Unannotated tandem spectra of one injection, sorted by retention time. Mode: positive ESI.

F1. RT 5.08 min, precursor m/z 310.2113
[95.0849,0.108]
[107.0295,0.139]
[130.9965,0.108]
[134.9991,0.115]
[143.0755,0.110]
[173.0647,0.124]
[175.0260,0.170]
[183.0381,0.156]
[184.1032,0.187]
[193.0862,0.110]
[195.0927,0.112]
[219.1009,0.139]
[222.0656,0.105]
[223.0067,0.108]
[223.9460,0.124]
[224.0630,0.120]
[224.1196,0.134]
[225.0770,0.165]
[230.1512,0.110]
[238.0619,0.148]
[239.9251,0.151]
[241.9528,0.117]
[242.7335,0.115]
[249.1440,0.129]
[250.1770,1.000]
[251.1017,0.117]
[251.1844,0.184]
[252.1846,0.141]
[253.0988,0.208]
[261.1063,0.136]
[262.9412,0.124]
[264.9264,0.153]
[266.9353,0.117]
[276.0379,0.108]
[284.9906,0.132]
[308.1547,0.141]

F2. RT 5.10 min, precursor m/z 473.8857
[145.0150,0.193]
[177.1122,0.278]
[190.0507,0.168]
[195.0546,0.174]
[207.0519,0.161]
[219.1540,0.142]
[221.0288,0.149]
[229.1529,0.146]
[251.0782,0.190]
[265.1046,0.146]
[282.1086,0.196]
[331.0495,0.187]
[351.2609,0.247]
[352.9563,0.146]
[356.0740,0.168]
[358.9941,0.165]
[366.9373,0.136]
[381.0461,0.212]
[401.1323,0.174]
[405.9658,0.203]
[407.1581,0.165]
[413.1630,0.196]
[417.1613,0.187]
[427.0560,0.152]
[430.8729,0.142]
[432.2166,0.250]
[435.2339,0.142]
[439.9048,0.339]
[440.2521,0.285]
[445.2093,0.184]
[465.7525,0.174]
[471.8728,0.874]
[472.2260,0.171]
[473.8811,1.000]

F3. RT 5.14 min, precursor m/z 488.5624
[130.0688,0.104]
[135.0037,0.104]
[142.9386,0.130]
[145.0174,0.132]
[180.1338,0.118]
[213.0920,0.118]
[239.0210,0.110]
[243.0841,0.142]
[249.1158,0.108]
[256.0169,0.116]
[257.1199,0.108]
[262.9736,0.171]
[275.0535,0.104]
[278.9454,0.112]
[309.0952,0.110]
[311.9359,0.112]
[319.0836,0.110]
[330.0690,0.114]
[353.9704,0.104]
[383.9966,0.150]
[414.1427,0.136]
[417.9503,0.110]
[444.2441,0.102]
[454.9243,0.268]
[455.2475,0.157]
[459.4561,0.102]
[462.2588,0.122]
[486.1316,0.116]
[486.5476,0.244]
[486.8948,0.118]
[488.5605,1.000]

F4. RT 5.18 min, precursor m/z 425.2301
[131.0010,0.107]
[147.0423,0.096]
[152.1441,0.098]
[158.0726,0.091]
[159.9698,0.104]
[163.0250,0.088]
[180.9654,0.121]
[186.0852,0.109]
[196.0901,0.125]
[203.0537,0.088]
[221.9736,0.109]
[233.0618,0.088]
[233.9741,0.102]
[233.9985,0.146]
[246.9750,0.120]
[277.1334,0.105]
[308.9132,0.100]
[316.9434,0.096]
[321.1879,0.089]
[335.1612,0.102]
[336.2040,0.095]
[343.2062,0.105]
[347.1996,0.107]
[352.0110,0.112]
[355.4396,0.109]
[361.0824,0.100]
[375.6730,0.114]
[377.0166,0.114]
[381.1199,0.127]
[400.1564,0.089]
[403.0279,0.084]
[414.0332,0.086]
[423.2186,0.230]
[423.3708,0.112]
[423.4527,0.093]
[425.2255,1.000]

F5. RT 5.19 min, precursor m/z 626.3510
[223.1196,0.041]
[229.9157,0.038]
[290.0151,0.037]
[292.9269,0.041]
[294.9707,0.037]
[336.9524,0.036]
[365.1515,0.043]
[377.0010,0.038]
[413.9724,0.068]
[416.1415,0.046]
[416.9905,0.045]
[431.9889,0.042]
[450.2329,0.038]
[456.9748,0.041]
[457.0028,0.043]
[475.9981,0.041]
[479.9957,0.063]
[508.5475,0.045]
[530.1713,0.055]
[540.0147,0.058]
[541.0063,0.062]
[546.6334,0.044]
[559.0175,0.040]
[564.8787,0.054]
[574.4738,0.040]
[599.9355,0.039]
[604.2719,0.057]
[622.0384,0.163]
[622.5234,0.052]
[622.9058,0.039]
[623.0301,1.000]
[623.3268,0.043]
[624.0330,0.367]
[624.2642,0.074]
[624.3735,0.075]
[626.3430,0.363]

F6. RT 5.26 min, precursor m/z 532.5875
[142.0536,0.156]
[144.0794,0.156]
[189.0424,0.170]
[191.0011,0.147]
[196.0843,0.133]
[207.0520,0.187]
[210.1245,0.168]
[233.0669,0.247]
[240.0928,0.130]
[241.0589,0.172]
[247.0750,0.161]
[277.0923,0.242]
[307.0726,0.135]
[326.1180,0.147]
[337.1278,0.133]
[355.0719,0.126]
[414.0129,0.135]
[447.9766,0.135]
[463.1062,0.168]
[498.6070,0.618]
[498.9316,0.394]
[499.2659,0.312]
[504.5745,0.126]
[506.2881,0.147]
[509.5803,0.154]
[530.5848,0.277]
[530.8452,0.196]
[530.9167,0.522]
[532.5827,1.000]

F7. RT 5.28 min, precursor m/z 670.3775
[133.0866,0.109]
[144.0722,0.125]
[164.0761,0.146]
[250.1691,0.109]
[253.1019,0.151]
[269.9808,0.109]
[275.9717,0.130]
[297.0079,0.137]
[310.9944,0.146]
[319.9265,0.130]
[322.9200,0.114]
[331.9298,0.193]
[338.2725,0.121]
[351.1638,0.135]
[371.1503,0.114]
[382.9286,0.125]
[397.0332,0.128]
[399.0900,0.116]
[419.0697,0.204]
[450.9976,0.123]
[455.0385,0.123]
[523.2789,0.116]
[545.1129,0.123]
[565.7682,0.148]
[577.1097,0.144]
[612.2675,0.123]
[622.0281,0.181]
[623.0323,0.151]
[625.2574,0.118]
[655.3550,0.153]
[660.8792,0.141]
[667.3522,0.109]
[667.3876,0.181]
[667.8800,0.250]
[668.3928,0.132]
[670.3714,1.000]

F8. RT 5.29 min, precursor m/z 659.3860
[130.0596,0.681]
[135.0037,0.736]
[254.1372,0.861]
[265.1596,0.889]
[277.9622,0.861]
[294.0622,0.681]
[309.1844,0.833]
[317.7126,0.722]
[322.1337,0.833]
[375.9622,0.958]
[386.7233,0.750]
[417.7426,0.694]
[439.9422,0.806]
[440.9028,0.819]
[449.0302,0.833]
[466.0144,0.764]
[486.5043,0.903]
[549.2981,0.694]
[562.3132,0.708]
[565.9813,0.667]
[569.0060,0.694]
[595.3329,0.694]
[596.4455,0.806]
[597.8218,0.667]
[602.0310,0.722]
[607.4167,0.792]
[610.9927,1.000]
[612.9670,0.792]
[615.1024,0.694]
[641.0112,0.875]
[641.5101,0.972]
[644.0076,0.667]
[647.9935,0.722]
[651.0367,0.792]
[656.9041,0.708]
[657.3777,0.806]

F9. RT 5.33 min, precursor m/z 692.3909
[144.0780,0.184]
[184.0978,0.122]
[200.1686,0.173]
[225.2233,0.161]
[284.1378,0.125]
[313.2130,0.138]
[343.6672,0.166]
[345.1075,0.158]
[354.0002,0.153]
[356.9946,0.166]
[381.9362,0.128]
[392.0367,0.158]
[392.9041,0.120]
[407.0491,0.194]
[433.1686,0.130]
[441.3125,0.120]
[478.9966,0.148]
[522.7010,0.122]
[532.9014,0.130]
[533.2643,0.128]
[547.0942,0.163]
[559.0522,0.135]
[561.1577,0.156]
[567.5070,0.122]
[571.4250,0.158]
[578.8945,0.133]
[579.8718,0.120]
[602.0237,0.133]
[608.2510,0.156]
[635.1847,0.202]
[649.5042,0.156]
[658.0327,0.156]
[668.4678,0.125]
[682.4068,0.135]
[689.9203,0.145]
[692.3861,1.000]

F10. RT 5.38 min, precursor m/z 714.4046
[144.0770,0.156]
[247.0188,0.099]
[264.9102,0.146]
[301.1104,0.130]
[320.9668,0.132]
[337.2557,0.149]
[356.9156,0.101]
[359.1412,0.134]
[376.9895,0.172]
[384.9682,0.156]
[405.6731,0.151]
[415.8778,0.092]
[428.9335,0.118]
[493.5488,0.106]
[499.1398,0.123]
[500.0918,0.116]
[501.2184,0.109]
[511.0460,0.111]
[513.1266,0.094]
[514.9631,0.125]
[535.5970,0.104]
[544.6671,0.144]
[570.4218,0.106]
[576.4871,0.151]
[605.9954,0.106]
[643.2454,0.146]
[643.9725,0.094]
[646.8847,0.094]
[650.1638,0.090]
[652.9578,0.097]
[667.5831,0.163]
[667.6191,0.104]
[711.9159,0.165]
[712.4255,0.097]
[712.8986,0.276]
[714.3970,1.000]

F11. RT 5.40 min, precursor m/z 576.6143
[174.0794,0.154]
[188.0149,0.131]
[199.0972,0.098]
[219.0921,0.144]
[296.6857,0.156]
[302.8742,0.106]
[321.2128,0.104]
[322.9093,0.106]
[345.0632,0.124]
[345.6512,0.113]
[353.1694,0.126]
[362.1761,0.102]
[400.1523,0.104]
[430.9018,0.165]
[438.5367,0.126]
[446.9242,0.107]
[459.9723,0.117]
[483.9355,0.150]
[507.2872,0.180]
[520.4875,0.100]
[535.3160,0.104]
[542.6348,0.257]
[542.9652,0.302]
[543.6271,0.096]
[547.9510,0.106]
[548.2934,0.100]
[548.9344,0.111]
[550.3015,0.102]
[551.3003,0.126]
[557.0401,0.124]
[564.8788,0.107]
[574.2210,0.106]
[574.6050,0.311]
[574.6503,0.111]
[574.9472,0.339]
[576.6086,1.000]

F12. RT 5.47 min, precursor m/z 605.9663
[135.0037,0.443]
[138.0312,0.517]
[177.1175,0.566]
[179.0083,0.484]
[179.0323,0.410]
[187.0311,0.509]
[210.1160,0.443]
[224.1017,0.533]
[271.1660,0.476]
[275.1624,0.451]
[298.1513,0.418]
[346.9846,0.484]
[353.2219,0.607]
[397.0533,0.533]
[402.9520,0.451]
[419.2247,0.771]
[441.1481,0.492]
[459.2044,0.533]
[483.9181,0.426]
[504.2662,0.443]
[529.0906,0.426]
[548.4964,0.467]
[563.3474,0.484]
[571.6631,0.582]
[571.9777,0.541]
[572.3115,0.894]
[572.4628,0.623]
[572.6475,1.000]
[573.3297,0.410]
[577.3204,0.459]
[580.9747,0.435]
[582.3138,0.500]
[589.7186,0.426]
[603.9519,0.844]

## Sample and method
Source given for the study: mixed oral bacterial isolates
Mass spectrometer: maXis
Material: biofilm extract
Project: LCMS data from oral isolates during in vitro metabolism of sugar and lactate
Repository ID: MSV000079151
